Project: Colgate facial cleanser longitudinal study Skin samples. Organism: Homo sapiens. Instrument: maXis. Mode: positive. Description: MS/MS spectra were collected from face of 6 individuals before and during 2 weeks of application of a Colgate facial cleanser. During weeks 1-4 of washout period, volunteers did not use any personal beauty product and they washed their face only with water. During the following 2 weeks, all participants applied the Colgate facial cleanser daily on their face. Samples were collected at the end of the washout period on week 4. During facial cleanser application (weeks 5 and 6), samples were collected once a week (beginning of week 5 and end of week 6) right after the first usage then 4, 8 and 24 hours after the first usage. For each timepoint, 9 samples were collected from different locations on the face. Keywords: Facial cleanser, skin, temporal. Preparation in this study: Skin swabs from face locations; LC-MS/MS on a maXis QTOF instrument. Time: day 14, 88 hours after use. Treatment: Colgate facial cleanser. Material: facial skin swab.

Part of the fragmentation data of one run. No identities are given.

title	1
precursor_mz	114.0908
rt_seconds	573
mz:113.9654, ab:0.200
mz:114.0914, ab:1.000

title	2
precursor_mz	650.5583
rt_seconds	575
mz:118.0939, ab:0.071
mz:127.1515, ab:0.076
mz:130.0818, ab:0.073
mz:143.1095, ab:0.095
mz:166.1045, ab:0.089
mz:169.1945, ab:0.074
mz:172.1446, ab:0.093
mz:175.1323, ab:0.132
mz:199.1699, ab:0.284
mz:213.1893, ab:0.084
mz:227.2000, ab:0.827
mz:228.1983, ab:0.080
mz:233.1756, ab:0.080
mz:255.2340, ab:0.071
mz:282.2784, ab:0.071
mz:332.2653, ab:0.067
mz:346.7300, ab:0.078
mz:439.3448, ab:0.069
mz:593.5345, ab:0.076
mz:647.3452, ab:0.085
mz:648.5327, ab:0.101
mz:650.5525, ab:1.000

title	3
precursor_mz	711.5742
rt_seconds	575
mz:117.0902, ab:0.140
mz:173.1603, ab:0.054
mz:191.1278, ab:0.111
mz:203.1303, ab:0.092
mz:205.1001, ab:0.053
mz:212.1723, ab:0.057
mz:219.1199, ab:0.059
mz:233.1814, ab:0.142
mz:256.2437, ab:0.057
mz:281.2523, ab:0.070
mz:283.2596, ab:0.049
mz:291.2152, ab:0.055
mz:295.1583, ab:0.050
mz:299.2741, ab:0.070
mz:349.2729, ab:0.060
mz:359.0565, ab:0.052
mz:437.3726, ab:0.052
mz:543.3905, ab:0.079
mz:582.5109, ab:0.052
mz:708.5360, ab:0.062
mz:709.5498, ab:0.145
mz:711.5729, ab:1.000

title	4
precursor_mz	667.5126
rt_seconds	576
mz:89.0604, ab:0.121
mz:97.1037, ab:0.121
mz:99.0772, ab:0.096
mz:117.0908, ab:0.118
mz:123.1114, ab:0.121
mz:165.1304, ab:0.109
mz:175.1319, ab:0.095
mz:177.1691, ab:0.144
mz:212.1792, ab:0.100
mz:215.1617, ab:0.101
mz:233.1637, ab:0.127
mz:267.2505, ab:0.129
mz:297.0849, ab:0.114
mz:371.0972, ab:0.119
mz:429.0736, ab:0.121
mz:457.3463, ab:0.589
mz:458.3530, ab:0.197
mz:499.3607, ab:1.000
mz:500.3587, ab:0.385
mz:656.4760, ab:0.098
mz:664.5356, ab:0.132
mz:665.5370, ab:0.251

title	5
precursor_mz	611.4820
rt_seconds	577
mz:115.0751, ab:0.022
mz:119.0842, ab:0.015
mz:171.1364, ab:0.017
mz:175.1319, ab:0.015
mz:214.1813, ab:0.024
mz:218.1962, ab:0.014
mz:233.1881, ab:0.015
mz:253.2139, ab:0.014
mz:281.2411, ab:0.027
mz:307.2607, ab:0.019
mz:309.2234, ab:0.016
mz:311.2590, ab:0.023
mz:339.2771, ab:0.017
mz:340.2933, ab:0.024
mz:349.1545, ab:0.015
mz:391.2574, ab:0.019
mz:457.3583, ab:0.020
mz:475.2859, ab:0.017
mz:590.5518, ab:0.018
mz:595.5080, ab:0.017
mz:609.5446, ab:0.027
mz:611.4852, ab:1.000

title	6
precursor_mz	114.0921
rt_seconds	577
mz:113.0667, ab:0.165
mz:114.0917, ab:1.000

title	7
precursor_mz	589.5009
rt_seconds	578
mz:108.0838, ab:0.041
mz:117.0903, ab:0.146
mz:175.1314, ab:0.044
mz:177.1054, ab:0.057
mz:199.1700, ab:0.423
mz:200.1673, ab:0.085
mz:201.1900, ab:0.051
mz:227.2005, ab:1.000
mz:228.2065, ab:0.134
mz:233.1734, ab:0.048
mz:255.2311, ab:0.056
mz:257.2490, ab:0.055
mz:283.2609, ab:0.051
mz:285.2719, ab:0.053
mz:313.2791, ab:0.048
mz:329.2995, ab:0.051
mz:349.8851, ab:0.045
mz:351.2313, ab:0.045
mz:586.4262, ab:0.044

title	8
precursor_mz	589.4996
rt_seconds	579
mz:85.0642, ab:0.078
mz:101.0966, ab:0.100
mz:111.0476, ab:0.086
mz:117.0893, ab:0.192
mz:171.1365, ab:0.092
mz:175.1371, ab:0.082
mz:185.1502, ab:0.154
mz:199.1676, ab:1.000
mz:200.1676, ab:0.158
mz:227.2015, ab:0.600
mz:228.1965, ab:0.169
mz:233.1770, ab:0.132
mz:234.1806, ab:0.082
mz:255.2313, ab:0.163
mz:285.2884, ab:0.097
mz:301.2734, ab:0.084
mz:309.2346, ab:0.089
mz:323.2088, ab:0.110
mz:367.2635, ab:0.103
mz:483.1909, ab:0.091
mz:574.3928, ab:0.092
mz:587.5399, ab:0.078

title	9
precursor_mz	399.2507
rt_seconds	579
mz:105.0735, ab:0.336
mz:199.0831, ab:0.194
mz:249.1093, ab:0.199
mz:299.1574, ab:0.683
mz:337.1741, ab:0.213
mz:338.3468, ab:0.194
mz:342.2010, ab:0.341
mz:353.2301, ab:0.265
mz:379.2467, ab:0.289
mz:397.3238, ab:0.171
mz:399.2448, ab:1.000

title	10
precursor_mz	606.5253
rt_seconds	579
mz:104.0715, ab:0.192
mz:111.1202, ab:0.120
mz:114.0950, ab:0.194
mz:155.1097, ab:0.173
mz:177.1407, ab:0.127
mz:199.1685, ab:0.892
mz:200.1723, ab:0.199
mz:213.1833, ab:0.229
mz:227.2023, ab:0.688
mz:228.2092, ab:0.277
mz:233.1468, ab:0.150
mz:243.2019, ab:0.136
mz:256.2367, ab:0.208
mz:261.2119, ab:0.129
mz:292.1573, ab:0.164
mz:312.2889, ab:0.122
mz:324.2849, ab:0.141
mz:327.3263, ab:0.132
mz:347.2208, ab:0.233
mz:590.5452, ab:0.127
mz:603.4305, ab:0.291
mz:606.5204, ab:1.000

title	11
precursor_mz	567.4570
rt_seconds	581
mz:104.0697, ab:0.061
mz:175.1350, ab:0.040
mz:193.1499, ab:0.032
mz:215.1638, ab:0.025
mz:227.2063, ab:0.022
mz:281.2995, ab:0.055
mz:282.2795, ab:0.179
mz:283.2825, ab:0.126
mz:299.3077, ab:0.027
mz:300.3094, ab:0.027
mz:309.3310, ab:0.021
mz:310.3092, ab:0.251
mz:311.3076, ab:0.057
mz:327.3441, ab:0.067
mz:353.2775, ab:0.026
mz:385.2634, ab:0.020
mz:425.3201, ab:0.034
mz:541.3847, ab:0.029
mz:549.4057, ab:0.022
mz:564.5977, ab:0.023
mz:565.5669, ab:0.259
mz:567.4598, ab:1.000

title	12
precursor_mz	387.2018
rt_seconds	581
mz:104.0819, ab:0.184
mz:305.2016, ab:0.197
mz:311.2205, ab:0.201
mz:317.1439, ab:0.213
mz:341.1929, ab:0.422
mz:351.2939, ab:0.123
mz:370.2248, ab:0.078
mz:385.1805, ab:0.197
mz:385.2184, ab:0.213
mz:385.2502, ab:0.148
mz:385.2929, ab:0.594
mz:387.2055, ab:1.000

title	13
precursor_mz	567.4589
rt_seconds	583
mz:121.0982, ab:0.012
mz:200.1782, ab:0.014
mz:232.1581, ab:0.014
mz:250.1621, ab:0.015
mz:269.1421, ab:0.017
mz:281.2493, ab:0.020
mz:281.2919, ab:0.030
mz:282.2826, ab:0.122
mz:283.2806, ab:0.033
mz:299.3083, ab:0.042
mz:309.3269, ab:0.035
mz:310.3099, ab:0.113
mz:311.3138, ab:0.061
mz:327.3383, ab:0.026
mz:456.2593, ab:0.014
mz:505.4069, ab:0.013
mz:543.0025, ab:0.013
mz:549.4863, ab:0.014
mz:550.5245, ab:0.013
mz:551.5485, ab:0.013
mz:565.5651, ab:0.238
mz:567.4584, ab:1.000

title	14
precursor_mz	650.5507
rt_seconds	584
mz:97.0636, ab:0.062
mz:117.0928, ab:0.065
mz:133.0870, ab:0.082
mz:141.1623, ab:0.120
mz:147.1202, ab:0.064
mz:155.0820, ab:0.055
mz:175.1310, ab:0.079
mz:180.9976, ab:0.050
mz:227.1995, ab:0.069
mz:230.9765, ab:0.057
mz:241.2155, ab:0.092
mz:244.1669, ab:0.054
mz:269.2490, ab:0.076
mz:285.2368, ab:0.052
mz:312.2922, ab:0.062
mz:334.2693, ab:0.189
mz:337.1408, ab:0.056
mz:352.2878, ab:0.052
mz:368.1938, ab:0.060
mz:402.3363, ab:0.157
mz:648.4455, ab:0.056
mz:650.5530, ab:1.000

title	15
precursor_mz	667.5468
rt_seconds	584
mz:113.0617, ab:0.144
mz:128.0666, ab:0.092
mz:151.1108, ab:0.068
mz:157.1241, ab:0.283
mz:200.2106, ab:0.065
mz:241.2202, ab:0.071
mz:270.2070, ab:0.066
mz:292.1483, ab:0.071
mz:296.1842, ab:0.102
mz:332.1705, ab:0.074
mz:334.2721, ab:0.081
mz:335.2711, ab:0.069
mz:355.0763, ab:0.093
mz:401.2419, ab:0.071
mz:418.3188, ab:0.085
mz:429.0776, ab:0.078
mz:448.3351, ab:0.079
mz:496.0493, ab:0.130
mz:591.5065, ab:0.069
mz:619.4197, ab:0.078
mz:647.5096, ab:0.064
mz:667.5515, ab:1.000

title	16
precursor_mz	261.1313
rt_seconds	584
mz:260.1174, ab:0.133
mz:261.1307, ab:1.000
mz:261.2227, ab:0.070

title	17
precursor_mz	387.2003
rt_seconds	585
mz:99.0463, ab:0.203
mz:102.0659, ab:0.166
mz:125.0956, ab:0.220
mz:171.0566, ab:0.193
mz:174.9978, ab:0.253
mz:234.1955, ab:0.176
mz:265.1466, ab:0.112
mz:291.1599, ab:0.166
mz:309.2071, ab:0.294
mz:309.2390, ab:0.054
mz:315.2248, ab:0.162
mz:327.0834, ab:0.169
mz:327.3007, ab:0.172
mz:339.3434, ab:0.132
mz:340.3534, ab:0.132
mz:371.2567, ab:0.179
mz:385.1918, ab:0.112
mz:385.2512, ab:0.098
mz:385.2909, ab:0.382
mz:387.1995, ab:1.000

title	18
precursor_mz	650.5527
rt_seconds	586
mz:87.0794, ab:0.079
mz:93.0712, ab:0.071
mz:104.0683, ab:0.066
mz:112.1205, ab:0.096
mz:117.0889, ab:0.193
mz:120.1086, ab:0.066
mz:126.0942, ab:0.068
mz:176.1375, ab:0.098
mz:205.1435, ab:0.076
mz:211.1550, ab:0.078
mz:213.1794, ab:0.093
mz:249.1458, ab:0.071
mz:255.2354, ab:0.070
mz:288.2173, ab:0.068
mz:335.2845, ab:0.091
mz:402.3335, ab:0.249
mz:403.3266, ab:0.100
mz:419.2273, ab:0.066
mz:432.3473, ab:0.076
mz:439.2413, ab:0.076
mz:521.0623, ab:0.072
mz:650.5436, ab:1.000

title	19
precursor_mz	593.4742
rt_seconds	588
mz:124.0841, ab:0.053
mz:174.9830, ab:0.036
mz:191.0872, ab:0.039
mz:267.9917, ab:0.034
mz:274.1758, ab:0.036
mz:299.2581, ab:0.034
mz:310.3140, ab:0.061
mz:311.2982, ab:0.046
mz:312.3081, ab:0.059
mz:349.2613, ab:0.038
mz:353.0674, ab:0.047
mz:355.0726, ab:0.092
mz:413.2160, ab:0.036
mz:467.9740, ab:0.038
mz:468.9559, ab:0.041
mz:483.3372, ab:0.043
mz:541.4304, ab:0.040
mz:561.5372, ab:0.036
mz:576.3574, ab:0.047
mz:577.5153, ab:0.047
mz:591.4974, ab:0.070
mz:593.4714, ab:1.000

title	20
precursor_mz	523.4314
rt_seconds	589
mz:111.0819, ab:0.152
mz:124.0849, ab:0.094
mz:137.1374, ab:0.156
mz:141.1598, ab:0.125
mz:181.8154, ab:0.054
mz:183.2080, ab:0.091
mz:210.0843, ab:0.087
mz:225.1086, ab:0.087
mz:240.2321, ab:0.062
mz:241.1809, ab:0.152
mz:281.0403, ab:0.078
mz:299.0648, ab:0.054
mz:325.3309, ab:0.089
mz:385.2181, ab:0.147
mz:409.1150, ab:0.100
mz:435.3569, ab:0.069
mz:444.1725, ab:0.067
mz:481.2415, ab:0.047
mz:485.2565, ab:0.058
mz:507.2258, ab:0.078
mz:521.4536, ab:0.071
mz:523.4366, ab:1.000

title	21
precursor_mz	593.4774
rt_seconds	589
mz:95.0885, ab:0.081
mz:99.0445, ab:0.067
mz:141.1690, ab:0.071
mz:148.1126, ab:0.054
mz:199.1672, ab:0.061
mz:203.1266, ab:0.033
mz:210.1110, ab:0.051
mz:282.1317, ab:0.045
mz:299.0571, ab:0.047
mz:299.2490, ab:0.062
mz:307.2629, ab:0.039
mz:309.1624, ab:0.037
mz:310.2385, ab:0.038
mz:310.3058, ab:0.069
mz:311.3355, ab:0.041
mz:351.2680, ab:0.042
mz:364.2262, ab:0.050
mz:537.4273, ab:0.038
mz:575.4217, ab:0.044
mz:577.5540, ab:0.052
mz:591.4911, ab:0.033
mz:593.4750, ab:1.000

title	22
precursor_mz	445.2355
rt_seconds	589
mz:163.0345, ab:0.133
mz:279.1511, ab:0.074
mz:310.0496, ab:0.117
mz:344.9995, ab:0.108
mz:366.3130, ab:0.106
mz:389.3003, ab:0.077
mz:399.2337, ab:0.183
mz:417.2462, ab:0.045
mz:443.2248, ab:0.205
mz:443.2710, ab:0.131
mz:443.3292, ab:0.153
mz:445.2366, ab:1.000

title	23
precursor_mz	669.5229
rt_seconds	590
mz:111.1143, ab:0.027
mz:142.0853, ab:0.027
mz:175.1543, ab:0.027
mz:185.0400, ab:0.029
mz:189.1676, ab:0.029
mz:203.1246, ab:0.028
mz:210.2170, ab:0.025
mz:248.9914, ab:0.034
mz:257.2492, ab:0.045
mz:281.2387, ab:0.024
mz:283.2632, ab:0.032
mz:285.0069, ab:0.024
mz:293.1785, ab:0.030
mz:309.2873, ab:0.030
mz:335.1768, ab:0.024
mz:431.2762, ab:0.026
mz:573.4064, ab:0.025
mz:618.4020, ab:0.030
mz:649.5471, ab:0.025
mz:666.5515, ab:0.035
mz:667.5536, ab:0.118
mz:669.5270, ab:1.000

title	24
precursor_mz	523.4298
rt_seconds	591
mz:115.0776, ab:0.117
mz:123.0898, ab:0.050
mz:124.0831, ab:0.241
mz:135.1173, ab:0.184
mz:163.0723, ab:0.097
mz:177.1633, ab:0.159
mz:227.2051, ab:0.102
mz:264.2758, ab:0.099
mz:295.2372, ab:0.124
mz:309.1259, ab:0.162
mz:324.3260, ab:0.092
mz:330.3067, ab:0.124
mz:433.2638, ab:0.189
mz:470.4321, ab:0.124
mz:493.2813, ab:0.154
mz:497.8361, ab:0.122
mz:506.1009, ab:0.122
mz:523.4319, ab:1.000

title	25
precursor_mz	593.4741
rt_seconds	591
mz:169.0974, ab:0.092
mz:175.1416, ab:0.073
mz:177.1392, ab:0.119
mz:279.2306, ab:0.087
mz:287.2292, ab:0.089
mz:307.2721, ab:0.057
mz:308.2298, ab:0.085
mz:309.2261, ab:0.089
mz:309.3271, ab:0.122
mz:310.3041, ab:0.106
mz:321.1581, ab:0.073
mz:322.2928, ab:0.053
mz:354.8828, ab:0.108
mz:357.0624, ab:0.073
mz:367.1627, ab:0.064
mz:509.3810, ab:0.066
mz:573.5806, ab:0.069
mz:577.4662, ab:0.067
mz:590.3853, ab:0.101
mz:590.4257, ab:0.090
mz:591.4724, ab:0.074
mz:593.4753, ab:1.000

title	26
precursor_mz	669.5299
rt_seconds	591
mz:91.0793, ab:0.057
mz:100.0830, ab:0.061
mz:117.0910, ab:0.117
mz:197.1164, ab:0.065
mz:204.1542, ab:0.057
mz:228.2005, ab:0.044
mz:258.2502, ab:0.054
mz:307.2665, ab:0.089
mz:309.2688, ab:0.097
mz:333.2391, ab:0.052
mz:367.1373, ab:0.057
mz:368.2863, ab:0.043
mz:371.1085, ab:0.049
mz:373.1090, ab:0.046
mz:430.0808, ab:0.101
mz:441.3438, ab:0.046
mz:577.2741, ab:0.044
mz:666.5364, ab:0.082
mz:667.4487, ab:0.082
mz:667.4968, ab:0.062
mz:667.5522, ab:0.065
mz:669.5276, ab:1.000

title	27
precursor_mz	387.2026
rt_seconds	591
mz:97.0616, ab:0.198
mz:129.0959, ab:0.202
mz:137.0611, ab:0.167
mz:139.0759, ab:0.338
mz:161.9691, ab:0.243
mz:240.1533, ab:0.095
mz:273.1493, ab:0.167
mz:329.0067, ab:0.536
mz:355.0570, ab:0.046
mz:385.2564, ab:0.262
mz:385.2959, ab:0.411
mz:387.2010, ab:1.000

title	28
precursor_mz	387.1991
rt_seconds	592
mz:93.0712, ab:0.148
mz:153.0908, ab:0.098
mz:179.1112, ab:0.086
mz:185.1196, ab:0.172
mz:205.1210, ab:0.088
mz:289.1269, ab:0.061
mz:308.8560, ab:0.030
mz:327.0232, ab:0.071
mz:327.1469, ab:0.091
mz:330.0097, ab:0.089
mz:341.1803, ab:0.062
mz:385.1848, ab:0.045
mz:385.2923, ab:0.234
mz:387.1964, ab:1.000

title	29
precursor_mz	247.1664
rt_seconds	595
mz:124.0872, ab:1.000
mz:230.8893, ab:0.197
mz:247.1634, ab:0.667

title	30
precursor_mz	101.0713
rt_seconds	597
mz:100.9485, ab:0.108
mz:101.0720, ab:1.000

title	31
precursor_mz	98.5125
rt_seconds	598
mz:77.9970, ab:0.351
mz:87.0045, ab:1.000
mz:96.0100, ab:0.237

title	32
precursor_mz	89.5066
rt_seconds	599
mz:84.0012, ab:0.043
mz:87.0046, ab:1.000
mz:88.0018, ab:0.044

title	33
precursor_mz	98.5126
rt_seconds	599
mz:77.9969, ab:0.258
mz:87.0053, ab:1.000
mz:89.9675, ab:0.213
mz:90.9468, ab:0.471
mz:97.0082, ab:0.297
